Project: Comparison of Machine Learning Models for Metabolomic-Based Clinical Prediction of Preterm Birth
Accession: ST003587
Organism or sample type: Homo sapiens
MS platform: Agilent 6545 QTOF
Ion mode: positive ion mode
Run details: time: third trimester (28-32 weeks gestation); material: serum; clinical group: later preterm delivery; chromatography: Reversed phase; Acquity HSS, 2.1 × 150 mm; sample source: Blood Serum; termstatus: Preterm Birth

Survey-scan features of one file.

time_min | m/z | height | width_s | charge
1.41 | 137.019 | 1.2e3 | 29 | -
1.42 | 212.089 | 2.0e3 | 15 | -
1.42 | 286.043 | 9.3e2 | 26 | -
1.42 | 269.053 | 2.5e3 | 28 | -
1.45 | 249.028 | 1.1e3 | 7 | -
1.46 | 312.980 | 5.8e2 | 13 | -
1.46 | 216.054 | 5.6e2 | 17 | -
1.47 | 262.095 | 8.5e2 | 10 | -
1.47 | 162.997 | 6.7e2 | 8 | -
1.48 | 376.087 | 7.4e2 | 7 | -
1.49 | 176.066 | 2.2e3 | 9 | -
1.49 | 154.084 | 1.4e3 | 8 | -
1.52 | 191.023 | 1.1e3 | 5 | -
1.53 | 163.047 | 2.2e3 | 6 | -
1.53 | 327.095 | 1.2e3 | 5 | -
1.53 | 189.007 | 1.1e3 | 6 | -
1.54 | 152.031 | 9.3e2 | 6 | -
1.54 | 235.048 | 1.8e3 | 6 | -
1.54 | 87.063 | 6.3e2 | 6 | -
1.55 | 260.112 | 2.2e3 | 7 | 1
1.55 | 100.075 | 8.5e2 | 8 | -
1.56 | 182.079 | 1.1e3 | 10 | -
1.56 | 86.060 | 2.5e3 | 4 | -
1.56 | 170.012 | 8.4e2 | 6 | -
1.57 | 109.076 | 3.5e3 | 5 | -
1.58 | 83.020 | 6.7e2 | 6 | -
1.59 | 138.052 | 2.7e3 | 6 | -
1.59 | 98.059 | 8.1e2 | 6 | -
1.59 | 225.123 | 8.4e2 | 10 | -
1.60 | 171.072 | 8.0e2 | 4 | -
1.60 | 182.985 | 1.4e3 | 91 | -
1.60 | 198.989 | 9.0e2 | 13 | -
1.60 | 167.079 | 6.0e2 | 6 | -
1.61 | 86.517 | 2.3e3 | 43 | -
1.62 | 181.025 | 6.6e2 | 6 | -
1.62 | 199.057 | 3.9e3 | 10 | -
1.63 | 97.969 | 1.3e3 | 90 | -
1.63 | 88.932 | 1.2e3 | 74 | -
1.65 | 153.065 | 2.1e3 | 8 | -
1.66 | 200.127 | 2.6e3 | 6 | 1
